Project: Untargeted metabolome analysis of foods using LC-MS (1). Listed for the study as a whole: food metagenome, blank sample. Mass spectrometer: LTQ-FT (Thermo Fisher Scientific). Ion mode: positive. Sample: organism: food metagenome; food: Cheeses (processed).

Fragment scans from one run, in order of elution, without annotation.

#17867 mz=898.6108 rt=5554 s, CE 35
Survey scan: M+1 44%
'881.312','999'  '291.246','41'  '335.168','41'  '309.189','35'

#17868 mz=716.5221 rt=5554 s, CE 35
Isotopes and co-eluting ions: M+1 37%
'576.551','999'  '577.626','225'  '575.815','191'

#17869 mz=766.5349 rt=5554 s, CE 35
'749.489','999'  '625.464','468'  '723.577','263'  '722.637','129'  '748.866','93'  '623.108','80'  '661.559','64'  '341.653','51'  '353.019','43'  '643.167','31'  '397.298','30'

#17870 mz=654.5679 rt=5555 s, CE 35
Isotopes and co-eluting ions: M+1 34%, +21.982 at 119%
'355.318','999'  '549.530','924'  '409.313','487'  '381.373','220'  '383.454','201'  '637.549','163'  '521.337','91'

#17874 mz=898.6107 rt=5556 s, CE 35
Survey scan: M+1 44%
'881.351','999'  '335.297','51'  '837.399','49'  '755.143','39'  '309.086','38'

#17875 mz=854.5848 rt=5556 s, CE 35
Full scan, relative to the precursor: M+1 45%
'837.331','999'  '838.450','461'  '291.245','87'  '794.513','59'  '334.962','51'  '793.560','43'  '573.380','43'  '749.552','37'  '309.054','36'  '353.115','35'  '529.216','34'  '397.220','33'

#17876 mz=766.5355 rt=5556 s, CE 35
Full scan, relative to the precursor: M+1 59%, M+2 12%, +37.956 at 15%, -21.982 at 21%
'625.534','999'  '749.420','610'  '341.200','105'  '722.600','87'  '328.363','46'  '279.309','32'

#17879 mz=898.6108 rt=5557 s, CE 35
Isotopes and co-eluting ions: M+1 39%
'881.517','999'  '291.224','85'  '837.520','53'  '880.744','50'  '353.380','40'  '755.182','37'  '309.037','36'

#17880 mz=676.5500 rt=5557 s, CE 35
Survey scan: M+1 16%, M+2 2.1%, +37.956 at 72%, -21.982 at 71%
'535.609','999'  '658.439','431'  '657.322','349'  '599.452','93'  '625.207','68'  '573.651','36'

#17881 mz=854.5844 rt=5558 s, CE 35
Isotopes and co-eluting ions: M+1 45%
'837.316','999'  '838.446','791'  '291.142','76'  '335.200','48'  '599.216','40'  '353.188','39'  '794.439','36'  '711.478','35'  '441.227','33'  '336.009','33'  '309.234','32'

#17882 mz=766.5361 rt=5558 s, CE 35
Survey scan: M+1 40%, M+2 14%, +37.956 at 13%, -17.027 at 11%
'625.640','999'  '749.315','406'  '624.905','96'  '291.358','76'

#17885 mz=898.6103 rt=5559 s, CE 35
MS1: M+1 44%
'881.330','999'  '882.437','970'  '335.268','72'  '353.133','62'  '291.267','54'  '529.118','54'  '397.196','45'  '755.316','40'  '469.472','37'  '574.477','37'  '793.316','36'  '838.456','33'

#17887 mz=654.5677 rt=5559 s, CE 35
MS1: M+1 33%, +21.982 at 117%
'549.620','999'  '355.303','892'  '409.351','418'  '637.544','214'  '381.455','202'  '383.284','128'  '636.596','32'

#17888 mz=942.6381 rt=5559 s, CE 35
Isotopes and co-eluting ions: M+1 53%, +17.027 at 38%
'925.410','999'  '837.336','101'  '705.329','94'  '291.233','83'  '331.411','62'  '881.632','59'  '323.112','54'  '687.014','50'  '379.128','48'  '485.260','36'  '487.021','33'  '335.132','30'

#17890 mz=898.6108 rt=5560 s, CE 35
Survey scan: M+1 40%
'882.289','999'  '881.275','647'  '291.154','93'  '688.027','84'  '573.797','79'  '309.091','68'  '794.530','48'  '398.223','44'  '793.675','43'  '359.301','40'  '643.303','39'  '397.123','38'  '662.145','36'  '530.329','35'  '661.293','35'  '350.978','33'  '558.138','31'  '335.228','31'  '353.058','30'

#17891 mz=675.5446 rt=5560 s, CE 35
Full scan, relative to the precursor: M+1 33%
'535.575','999'  '658.557','286'  '657.573','196'  '610.914','92'  '598.462','78'  '587.430','62'  '363.369','52'

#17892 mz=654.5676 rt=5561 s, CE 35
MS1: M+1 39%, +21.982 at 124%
'549.498','999'  '355.358','972'  '409.358','571'  '637.243','198'  '381.427','196'  '383.444','169'  '521.640','77'  '637.877','33'

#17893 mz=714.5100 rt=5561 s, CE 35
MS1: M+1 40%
'573.560','999'

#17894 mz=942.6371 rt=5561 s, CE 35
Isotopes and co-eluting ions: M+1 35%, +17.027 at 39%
'925.492','999'  '291.339','65'  '529.492','58'  '837.503','46'  '924.842','36'  '643.119','34'

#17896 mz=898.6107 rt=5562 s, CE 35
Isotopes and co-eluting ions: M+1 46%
'882.427','999'  '881.331','651'  '291.102','87'  '837.347','70'  '335.338','64'  '618.359','40'  '318.332','39'  '265.217','39'  '441.506','38'  '574.625','37'  '755.993','36'  '688.533','33'  '426.314','31'

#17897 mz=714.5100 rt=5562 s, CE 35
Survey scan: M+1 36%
'573.509','999'

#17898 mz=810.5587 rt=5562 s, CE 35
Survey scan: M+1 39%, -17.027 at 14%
'793.343','999'  '749.393','87'  '792.539','50'  '352.832','43'  '763.994','40'  '396.839','39'  '280.720','37'  '264.969','36'  '291.144','35'

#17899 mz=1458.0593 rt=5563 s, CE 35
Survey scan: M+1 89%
'742.329','999'  '716.355','610'  '601.578','559'  '575.611','362'  '715.588','104'

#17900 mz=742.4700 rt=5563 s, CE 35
'601.491','999'

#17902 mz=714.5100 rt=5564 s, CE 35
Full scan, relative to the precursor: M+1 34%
'573.610','999'  '572.955','72'

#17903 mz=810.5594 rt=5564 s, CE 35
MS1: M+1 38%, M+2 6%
'793.327','999'  '335.231','59'  '291.323','43'  '551.763','38'  '441.049','31'  '630.803','31'  '711.731','31'

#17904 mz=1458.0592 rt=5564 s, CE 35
'740.305','999'  '715.716','639'  '741.486','631'  '575.574','474'  '599.447','470'  '742.367','379'  '714.485','373'  '574.656','272'  '743.372','220'  '600.745','214'  '717.391','118'  '601.867','111'  '573.609','101'  '716.588','100'  '1315.558','78'  '727.307','77'  '1040.452','74'  '602.579','60'  '1398.022','56'  '809.143','51'

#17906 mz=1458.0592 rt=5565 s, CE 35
'742.445','999'  '716.151','506'  '601.780','344'  '575.557','203'  '601.135','105'  '796.728','77'  '1140.199','61'  '462.093','58'

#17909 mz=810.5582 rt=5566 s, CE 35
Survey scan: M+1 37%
'793.409','999'  '291.242','82'  '705.429','66'  '667.492','57'  '379.323','47'  '309.135','36'  '335.111','35'

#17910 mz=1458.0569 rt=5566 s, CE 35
'742.327','999'  '575.622','879'  '600.745','648'  '717.609','401'  '715.995','376'  '650.255','175'  '599.471','110'
